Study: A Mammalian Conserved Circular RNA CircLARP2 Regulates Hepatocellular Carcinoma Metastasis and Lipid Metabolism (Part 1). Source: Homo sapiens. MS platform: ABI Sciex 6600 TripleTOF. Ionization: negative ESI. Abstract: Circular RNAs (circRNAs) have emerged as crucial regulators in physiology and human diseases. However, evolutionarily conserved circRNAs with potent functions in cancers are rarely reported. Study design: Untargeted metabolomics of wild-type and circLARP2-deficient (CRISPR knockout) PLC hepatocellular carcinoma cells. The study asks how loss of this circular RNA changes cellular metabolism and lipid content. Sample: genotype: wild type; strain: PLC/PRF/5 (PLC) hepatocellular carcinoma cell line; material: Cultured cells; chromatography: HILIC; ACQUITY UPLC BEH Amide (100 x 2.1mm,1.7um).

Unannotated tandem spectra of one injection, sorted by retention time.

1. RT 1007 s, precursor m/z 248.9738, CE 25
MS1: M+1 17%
248.974 (999)
112.985 (99)

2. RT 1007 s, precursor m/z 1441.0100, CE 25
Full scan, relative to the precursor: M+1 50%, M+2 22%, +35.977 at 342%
1440.990 (295)
734.690 (113)
697.485 (132)
686.478 (107)
685.484 (137)
417.244 (181)
415.228 (245)
403.227 (318)
301.958 (195)
282.253 (280)
281.250 (944)
280.237 (175)
279.234 (704)
267.235 (634)
255.234 (133)
253.219 (254)
152.996 (999)
78.958 (622)

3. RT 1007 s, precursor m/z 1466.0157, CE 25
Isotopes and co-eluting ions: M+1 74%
609.759 (121)
583.703 (95)
417.245 (200)
415.227 (102)
281.250 (999)
279.235 (296)
267.236 (140)
255.235 (276)
253.218 (319)
152.996 (600)
113.889 (86)
78.958 (313)

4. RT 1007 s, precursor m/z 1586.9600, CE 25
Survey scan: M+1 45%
938.557 (411)
357.344 (364)
353.770 (424)
318.881 (441)
301.947 (668)
281.250 (999)
176.373 (346)
108.860 (370)
80.674 (310)
78.127 (353)

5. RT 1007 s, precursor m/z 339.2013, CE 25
339.201 (999)
111.128 (48)
95.043 (40)

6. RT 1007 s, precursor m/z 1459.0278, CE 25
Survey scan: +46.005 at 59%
699.497 (346)
457.094 (330)
322.923 (288)
289.819 (340)
283.257 (511)
282.252 (999)
281.248 (625)
280.237 (502)
152.995 (605)
78.958 (519)

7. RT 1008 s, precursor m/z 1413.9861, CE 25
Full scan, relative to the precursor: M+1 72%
1413.968 (192)
1220.059 (82)
685.486 (201)
671.471 (228)
435.256 (89)
417.243 (257)
415.227 (112)
407.224 (99)
403.226 (234)
389.210 (299)
281.250 (999)
279.234 (196)
267.233 (642)
255.234 (167)
253.219 (873)
152.996 (783)
92.951 (80)
78.958 (495)

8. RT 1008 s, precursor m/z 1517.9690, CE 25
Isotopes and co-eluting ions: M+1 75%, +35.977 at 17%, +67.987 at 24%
1449.974 (528)
1282.910 (88)
954.266 (81)
857.476 (150)
831.452 (96)
829.444 (117)
624.405 (84)
417.238 (166)
301.948 (185)
281.250 (999)
279.235 (152)
268.355 (94)
255.234 (157)
253.217 (344)
231.177 (80)
179.685 (72)
152.996 (291)
145.106 (65)

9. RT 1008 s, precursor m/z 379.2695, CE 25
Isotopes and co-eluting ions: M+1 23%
319.812 (233)
302.292 (214)
242.943 (291)
174.956 (999)

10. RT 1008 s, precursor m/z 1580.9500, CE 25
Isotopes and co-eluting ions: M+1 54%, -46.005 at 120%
416.152 (999)
272.511 (902)
199.352 (989)
88.801 (751)

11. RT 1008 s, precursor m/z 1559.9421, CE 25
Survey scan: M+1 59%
1169.495 (486)
386.477 (484)
348.663 (524)
281.248 (999)
194.396 (426)
193.328 (421)
122.732 (459)
100.383 (380)

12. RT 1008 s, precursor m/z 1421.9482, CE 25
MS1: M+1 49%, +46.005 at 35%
1421.968 (365)
974.234 (399)
551.886 (330)
540.588 (373)
334.814 (362)
281.249 (938)
253.219 (999)
233.918 (352)
217.835 (335)
152.997 (443)

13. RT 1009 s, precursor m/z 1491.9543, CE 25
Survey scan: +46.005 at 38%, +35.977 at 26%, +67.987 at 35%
1423.960 (365)
831.468 (140)
643.983 (113)
395.693 (113)
301.947 (315)
281.249 (999)
279.235 (259)
255.236 (168)
253.218 (299)
152.995 (372)
100.076 (100)
76.999 (112)
76.994 (100)

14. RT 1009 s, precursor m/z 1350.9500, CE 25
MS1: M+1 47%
897.143 (378)
771.119 (276)
611.557 (316)
420.686 (292)
391.228 (368)
297.240 (264)
256.235 (343)
255.234 (999)
152.996 (347)
116.138 (264)
91.115 (269)

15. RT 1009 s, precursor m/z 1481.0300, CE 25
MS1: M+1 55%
1481.031 (121)
724.501 (75)
723.501 (110)
700.502 (103)
699.502 (104)
441.246 (89)
435.255 (100)
418.248 (77)
417.243 (267)
307.268 (95)
306.252 (90)
305.250 (272)
282.252 (326)
281.249 (999)
279.234 (254)
152.995 (580)
96.969 (70)
78.958 (331)

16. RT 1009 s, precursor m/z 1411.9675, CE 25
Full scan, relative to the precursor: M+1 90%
1233.624 (466)
768.393 (541)
697.738 (426)
301.899 (999)
281.249 (467)
267.233 (469)
255.232 (428)
253.219 (701)

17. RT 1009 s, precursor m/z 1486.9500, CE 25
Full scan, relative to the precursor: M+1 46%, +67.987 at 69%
1432.513 (999)
1183.319 (973)
582.980 (871)
251.997 (943)
98.890 (857)

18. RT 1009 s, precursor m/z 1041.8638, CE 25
981.839 (999)
494.580 (312)
479.904 (422)
83.012 (380)

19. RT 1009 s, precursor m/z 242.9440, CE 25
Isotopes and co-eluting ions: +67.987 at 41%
174.956 (999)
146.961 (240)

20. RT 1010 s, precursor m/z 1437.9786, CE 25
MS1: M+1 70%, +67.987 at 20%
1437.985 (806)
1006.433 (272)
777.727 (208)
708.685 (233)
391.228 (194)
281.248 (999)
269.248 (322)
255.233 (246)
253.219 (327)
152.995 (518)
78.958 (272)

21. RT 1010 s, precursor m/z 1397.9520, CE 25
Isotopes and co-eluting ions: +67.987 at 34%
1397.945 (751)
1180.424 (219)
933.267 (196)
889.944 (240)
742.025 (272)
526.365 (209)
471.768 (185)
423.180 (209)
389.209 (202)
281.250 (736)
279.235 (447)
255.234 (884)
253.218 (999)
227.203 (266)
152.995 (648)
108.090 (169)
78.958 (419)

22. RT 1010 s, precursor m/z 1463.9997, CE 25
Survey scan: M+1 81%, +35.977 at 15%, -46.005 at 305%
1464.000 (240)
1134.191 (153)
417.248 (192)
301.949 (217)
281.249 (999)
279.233 (165)
267.236 (363)
253.219 (149)
152.995 (324)
113.069 (118)
78.958 (140)

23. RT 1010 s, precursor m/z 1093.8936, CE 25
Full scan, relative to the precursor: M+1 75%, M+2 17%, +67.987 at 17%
1033.869 (999)
751.618 (653)
722.495 (300)
364.908 (243)
281.252 (500)
214.903 (598)
168.043 (413)
122.950 (231)

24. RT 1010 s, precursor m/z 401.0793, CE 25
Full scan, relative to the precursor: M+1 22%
373.079 (156)
357.090 (500)
331.110 (999)
313.101 (314)
301.952 (406)

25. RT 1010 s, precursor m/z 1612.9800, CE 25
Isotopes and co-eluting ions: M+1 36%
1298.379 (590)
684.114 (517)
281.249 (999)
279.234 (584)
267.947 (498)
215.021 (666)
215.000 (922)
128.108 (508)
115.079 (533)
84.017 (458)

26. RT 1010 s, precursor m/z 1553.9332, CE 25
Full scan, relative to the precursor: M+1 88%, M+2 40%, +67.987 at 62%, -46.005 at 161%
1143.376 (887)
721.260 (915)
602.252 (989)
522.938 (770)
517.697 (859)
362.237 (762)
281.247 (999)
249.183 (724)
205.948 (774)
143.887 (868)
132.995 (706)
109.566 (648)
88.642 (730)
86.616 (762)

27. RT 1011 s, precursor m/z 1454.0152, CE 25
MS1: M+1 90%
1454.016 (95)
699.500 (164)
697.485 (169)
435.253 (91)
433.238 (66)
417.243 (256)
415.227 (163)
281.250 (999)
279.234 (458)
152.995 (410)
96.969 (34)
78.958 (268)

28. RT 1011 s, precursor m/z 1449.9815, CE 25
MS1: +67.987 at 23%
1449.979 (426)
857.474 (110)
855.457 (74)
831.461 (72)
829.447 (154)
593.232 (31)
417.242 (153)
415.229 (47)
391.229 (37)
389.213 (71)
281.250 (999)
279.233 (206)
255.234 (266)
254.946 (36)
253.218 (323)
152.995 (263)
78.958 (96)

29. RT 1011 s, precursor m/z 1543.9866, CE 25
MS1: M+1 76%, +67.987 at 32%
1476.009 (408)
857.479 (217)
855.433 (94)
756.192 (85)
716.440 (87)
485.072 (92)
417.245 (177)
281.249 (999)
279.235 (429)
257.497 (69)
215.989 (93)
201.975 (77)
152.995 (140)
116.594 (74)

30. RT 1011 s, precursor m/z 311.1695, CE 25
311.170 (984)
267.031 (70)
241.052 (52)
223.040 (69)
174.956 (999)
146.960 (102)
